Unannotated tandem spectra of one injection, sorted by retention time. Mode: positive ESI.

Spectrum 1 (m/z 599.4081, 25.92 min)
weak [below 10%]: m/z 203.1342, 204.0909, 205.2229, 353.3020, 414.2693, 469.2766, 506.6538, 514.3457, 524.8185, 525.5262, 526.3282, 539.4316, 540.5039, 580.6764, 583.0750, 591.1850
medium [10-40%]: m/z 221.1607, 581.6743, 582.4633
strong [above 40% of base peak]: m/z 219.1406, 220.1451

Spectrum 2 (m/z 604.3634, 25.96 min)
weak [below 10%]: m/z 168.0308, 352.1589, 425.9780, 474.3753, 516.5007, 522.4453, 560.1781
medium [10-40%]: m/z 166.9512, 219.9859, 296.3365, 301.2252, 309.2280, 323.1458, 348.3466, 497.7516, 518.2829, 519.2806, 523.3542, 544.5034, 569.5500, 585.9875, 586.6131, 587.5331
strong [above 40% of base peak]: m/z 165.9885, 384.3231, 385.2562, 386.2726, 546.5408

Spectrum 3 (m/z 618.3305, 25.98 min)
medium [10-40%]: m/z 136.9608, 311.3406, 313.9525, 321.2998, 327.2045, 336.1149, 339.2273, 353.2766, 394.3153, 402.4068, 447.0223, 504.2458, 513.1581, 529.5102, 532.7219, 534.1947, 543.4755, 558.3721, 560.2780, 582.5357, 583.4967, 599.7203, 601.5269
strong [above 40% of base peak]: m/z 326.3237, 506.3831, 533.4462, 542.5255, 600.5022

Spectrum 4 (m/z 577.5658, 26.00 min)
weak [below 10%]: m/z 184.2300, 265.1522, 270.2309, 273.3198, 279.2744, 294.2043, 295.3179, 403.4091, 457.3055, 465.4675, 492.2343, 493.2985, 502.8604, 517.4551, 518.4393, 519.3181, 520.4227, 533.1906, 541.5629, 561.4599, 569.9936
medium [10-40%]: m/z 282.2191, 291.2372, 296.3335, 559.5623, 560.5316, 569.1114
strong [above 40% of base peak]: m/z 308.2581

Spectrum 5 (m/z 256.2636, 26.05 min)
weak [below 10%]: m/z 95.0897, 116.0760, 126.0614, 130.0511, 143.1372, 144.1382, 155.0883, 170.2021, 193.0652, 197.1361, 198.1309, 212.1994, 228.2606
medium [10-40%]: m/z 74.0958, 102.0829, 196.1869, 210.2407, 214.7931, 220.2723
strong [above 40% of base peak]: m/z 221.2236, 239.2483

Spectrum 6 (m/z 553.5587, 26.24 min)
weak [below 10%]: m/z 247.1815, 256.1031, 265.2244, 266.2532, 267.2526, 437.4852, 466.3415, 468.1119, 469.2136, 481.5462, 490.4801, 492.3493, 493.5763, 495.3812, 510.1239, 536.3761, 542.1262
medium [10-40%]: m/z 272.1919, 535.4272
strong [above 40% of base peak]: m/z 270.2444, 271.2223, 282.2353, 283.2333, 284.2215

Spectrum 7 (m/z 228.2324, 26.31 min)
weak [below 10%]: m/z 74.0273, 88.0730, 95.0524, 113.1338, 115.0846, 116.0335, 119.0972, 121.0019, 123.0362, 128.0728, 129.1036, 134.9951, 151.0741, 153.8275, 158.1161, 165.1157, 168.9277, 170.1347, 173.1480, 175.9989, 180.1248, 183.1624, 186.1867, 192.2343, 194.0532
strong [above 40% of base peak]: m/z 175.1497, 193.1837, 211.1741

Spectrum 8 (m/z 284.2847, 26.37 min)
weak [below 10%]: m/z 98.0855, 112.0891, 136.0786, 140.1097, 143.0668, 150.1248, 151.1860, 153.0767, 154.1541, 156.1329, 157.1823, 158.1660, 164.2044, 167.2084, 179.2299, 185.1399, 193.0836, 199.1595, 200.1469, 213.1756, 214.1989, 227.2843, 228.1856, 242.2907, 248.2537
medium [10-40%]: m/z 266.2580
strong [above 40% of base peak]: m/z 249.2515, 267.2546

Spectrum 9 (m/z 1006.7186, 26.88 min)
medium [10-40%]: m/z 255.1752, 273.2028, 275.3419, 315.3810, 333.3655, 365.3259, 443.3440, 489.5252, 517.5298, 529.4565, 531.6204, 543.5046, 553.5560, 569.5480, 605.6387, 623.5328, 645.6572, 659.5707, 823.9490
strong [above 40% of base peak]: m/z 277.1839, 291.2166, 295.2002, 351.3918, 533.4210, 535.6212, 627.6262, 641.6852, 989.7870

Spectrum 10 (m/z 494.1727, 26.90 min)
weak [below 10%]: m/z 137.0382, 164.9980, 213.1498, 296.1575, 347.4120, 354.3372, 376.3299, 404.7281, 406.2992, 417.6695, 418.5045, 420.4518, 422.4966, 432.4689, 434.3302, 436.2257, 449.4407, 452.5537, 459.4071, 485.9125
medium [10-40%]: m/z 339.7586, 409.1670, 421.4967, 431.2569, 448.4022, 477.5278
strong [above 40% of base peak]: m/z 475.3873, 476.3847

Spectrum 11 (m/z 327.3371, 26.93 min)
weak [below 10%]: m/z 95.0860, 123.0371, 129.0342, 139.1490, 149.1476, 161.1388, 175.0132, 177.2006, 197.1332, 205.2235, 207.1955, 217.1302, 231.2023, 239.2266, 253.3015, 267.2384, 268.3140, 271.2097, 283.2887, 284.2416, 285.2002, 299.3666, 300.1940
medium [10-40%]: m/z 243.2512, 255.2975
strong [above 40% of base peak]: m/z 251.0376, 309.3504, 310.2611

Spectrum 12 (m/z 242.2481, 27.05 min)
weak [below 10%]: m/z 81.0537, 85.0458, 96.0755, 144.0596, 149.1675, 153.0079, 171.0009, 172.2141, 180.1120
medium [10-40%]: m/z 123.0610, 128.0382, 129.1552, 139.9913, 146.1936, 154.9807, 156.1942, 164.2101, 183.1424, 184.1807, 196.0701, 200.0753, 201.1545, 207.2653, 208.2395, 215.1891, 226.2025
strong [above 40% of base peak]: m/z 224.2181, 225.1041

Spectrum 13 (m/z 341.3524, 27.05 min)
weak [below 10%]: m/z 155.8471, 178.2245, 246.0673
medium [10-40%]: m/z 209.0775, 239.0780, 255.2905, 313.3269, 325.9888, 332.0574
strong [above 40% of base peak]: m/z 128.9536, 271.2817, 324.9857

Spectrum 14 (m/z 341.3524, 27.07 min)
weak [below 10%]: m/z 81.0908, 137.0817, 137.9390, 151.1805, 155.0294, 169.1119, 173.1702, 174.1055, 179.2314, 183.0904, 187.1538, 203.1190, 209.0901, 216.0993, 220.1191, 221.0662, 243.1746, 255.2494, 257.1040, 270.2013, 285.2667, 299.2660, 306.2155
medium [10-40%]: m/z 305.3423, 325.9660
strong [above 40% of base peak]: m/z 323.2647, 324.3324, 325.0789

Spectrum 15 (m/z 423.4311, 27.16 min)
weak [below 10%]: m/z 141.1516, 231.2211, 301.3569, 339.1085, 349.4342, 363.3214, 365.2689, 367.3059, 377.3532, 378.4073, 387.4044
medium [10-40%]: m/z 405.4423
strong [above 40% of base peak]: m/z 140.0723

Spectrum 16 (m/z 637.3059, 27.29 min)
weak [below 10%]: m/z 133.0861, 147.1170, 165.0313, 177.1117, 184.0745, 189.1626, 241.0626, 297.1251, 337.0242, 449.1492, 469.1183, 581.3262
medium [10-40%]: m/z 353.1880, 393.0868, 525.1794
strong [above 40% of base peak]: m/z 581.2403, 637.3030

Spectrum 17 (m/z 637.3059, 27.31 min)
weak [below 10%]: m/z 353.1670, 393.1422, 503.0693, 525.2953, 619.6152
medium [10-40%]: m/z 629.0747
strong [above 40% of base peak]: m/z 581.3102

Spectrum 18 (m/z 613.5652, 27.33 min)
weak [below 10%]: m/z 221.1242, 282.2870, 353.2660, 356.1022, 357.1161, 474.5204, 475.5356, 483.2729, 503.0790, 516.7620, 529.1943, 532.2886, 537.5615, 540.5522, 550.5924, 554.4124, 556.4606, 567.4786, 568.6166, 569.5740, 571.5214, 584.6020, 597.6226
medium [10-40%]: m/z 358.1112, 502.4693, 528.3007, 595.5901
strong [above 40% of base peak]: m/z 596.5303

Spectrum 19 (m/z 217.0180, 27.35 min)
weak [below 10%]: m/z 81.0405, 105.1273, 111.0302, 123.0642, 129.0981, 129.9534, 135.0602, 146.1690, 149.0344, 158.1877, 171.7994, 189.1897, 199.9496, 213.2209
medium [10-40%]: m/z 158.8523, 161.0954, 175.0884, 175.9763
strong [above 40% of base peak]: m/z 155.1696, 157.1213, 173.0850, 199.1516

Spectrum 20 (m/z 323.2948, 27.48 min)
medium [10-40%]: m/z 97.1010, 111.0805, 111.1167, 123.0805, 127.0756, 141.0912, 151.1123, 165.1277, 165.1641, 169.1229, 179.1436, 179.1799, 183.1388, 193.1590, 193.1954, 197.1543, 221.1901
strong [above 40% of base peak]: m/z 95.0854, 109.1012, 113.0597, 123.1169, 137.0962, 137.1326, 151.1483, 155.1070, 277.2891, 305.2836, 323.2922

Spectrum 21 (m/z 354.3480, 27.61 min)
weak [below 10%]: m/z 83.0915, 109.0771, 111.1282, 163.1735, 170.0938, 171.0457, 179.8529, 245.1866, 255.1391, 264.3055, 269.0309, 280.1984, 282.2751, 284.3289, 284.9911, 293.3529, 294.3349, 296.3575, 298.1310, 299.3398, 312.2769, 313.2685
medium [10-40%]: m/z 175.1529, 267.0460, 337.2078
strong [above 40% of base peak]: m/z 103.0088, 326.3610, 336.4184

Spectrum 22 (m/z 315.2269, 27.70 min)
weak [below 10%]: m/z 133.1063, 149.1904, 155.8481, 160.9583, 177.1472, 183.0910, 189.1481, 191.2225, 195.2036, 203.1959, 212.1668, 215.2509, 217.2273, 219.2214, 229.9157, 241.2378, 243.2498, 255.2176, 259.1921, 270.3336, 271.1852, 281.3091, 283.3444, 285.2693, 299.1645, 305.8468
medium [10-40%]: m/z 117.0281
strong [above 40% of base peak]: m/z 297.3060

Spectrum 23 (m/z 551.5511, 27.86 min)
medium [10-40%]: m/z 204.8803, 268.0025, 306.1368, 321.8551, 441.6734, 479.8060, 535.9444
strong [above 40% of base peak]: m/z 95.0850, 119.0609, 128.9535, 173.1069, 236.8914, 270.2826, 319.1320, 390.4514, 465.2950

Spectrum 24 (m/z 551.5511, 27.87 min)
weak [below 10%]: m/z 184.1180, 255.2702, 279.3129, 283.2758, 296.2792, 309.2817, 393.3969, 431.2521, 433.5271, 463.5147, 467.2643, 479.4785, 489.3235, 491.3480, 492.4864, 493.4063, 495.2911, 496.5441, 505.6080, 506.8185, 508.6741, 515.5427, 519.5248, 534.5269
medium [10-40%]: m/z 270.3215, 533.4990
strong [above 40% of base peak]: m/z 282.2721

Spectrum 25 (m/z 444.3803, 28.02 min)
medium [10-40%]: m/z 104.1301, 109.1011, 211.0114, 274.9124, 325.3119, 438.7313
strong [above 40% of base peak]: m/z 128.9537, 300.3260, 311.2945, 426.4281

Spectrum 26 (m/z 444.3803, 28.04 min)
weak [below 10%]: m/z 109.0618, 195.1363, 257.0533, 275.2449, 310.3307, 313.2516, 314.3394, 318.3068, 326.3430, 339.2942, 340.2995, 340.9871, 385.1356, 398.4301
medium [10-40%]: m/z 286.0885, 300.3502, 359.1467, 359.9501, 381.3882, 384.3945, 386.2372, 387.2802, 388.3208, 399.4225, 402.2831
strong [above 40% of base peak]: m/z 426.4055, 427.3485, 429.1624

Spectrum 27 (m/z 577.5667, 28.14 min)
weak [below 10%]: m/z 247.2581, 261.3105, 265.2411, 279.2065, 283.0782, 298.3171, 377.3459, 492.2091, 493.2184, 503.4458, 517.5545, 519.4153, 522.3985, 541.4774, 560.5901, 561.6028, 569.0478
medium [10-40%]: m/z 559.4517
strong [above 40% of base peak]: m/z 282.2398, 296.2754

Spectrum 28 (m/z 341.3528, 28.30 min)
weak [below 10%]: m/z 120.8404, 123.1176, 164.9217, 170.0318, 214.1512
medium [10-40%]: m/z 95.0852, 234.9191, 323.3120
strong [above 40% of base peak]: m/z 128.9538

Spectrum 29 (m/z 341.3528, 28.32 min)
weak [below 10%]: m/z 137.1193, 181.1082, 195.0870, 201.1455, 203.2099, 209.2187, 215.2432, 229.1821, 249.3117, 295.2546, 297.1277, 300.1104, 305.3187, 309.2161, 325.2594
medium [10-40%]: m/z 211.2018, 243.1675, 253.0623, 254.2422, 267.2949, 269.2392, 281.2583, 282.8681, 285.2108, 298.1170
strong [above 40% of base peak]: m/z 323.3332, 324.3273, 341.3550

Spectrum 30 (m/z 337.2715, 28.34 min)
weak [below 10%]: m/z 95.0853, 97.1012, 106.8642, 109.1012, 111.1165, 123.1172, 151.1471, 155.8476, 165.1635, 204.8720, 256.8894, 279.0923, 283.2287, 285.0402, 298.2073, 307.2804
strong [above 40% of base peak]: m/z 337.2724

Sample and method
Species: Homo sapiens
Mass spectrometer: LTQ Orbitrap Velos
Time: 18 hours
Treatment: icMERS-CoV infection
Method: lipidomics, positive mode
Material: Calu-3 2B4 cells
Data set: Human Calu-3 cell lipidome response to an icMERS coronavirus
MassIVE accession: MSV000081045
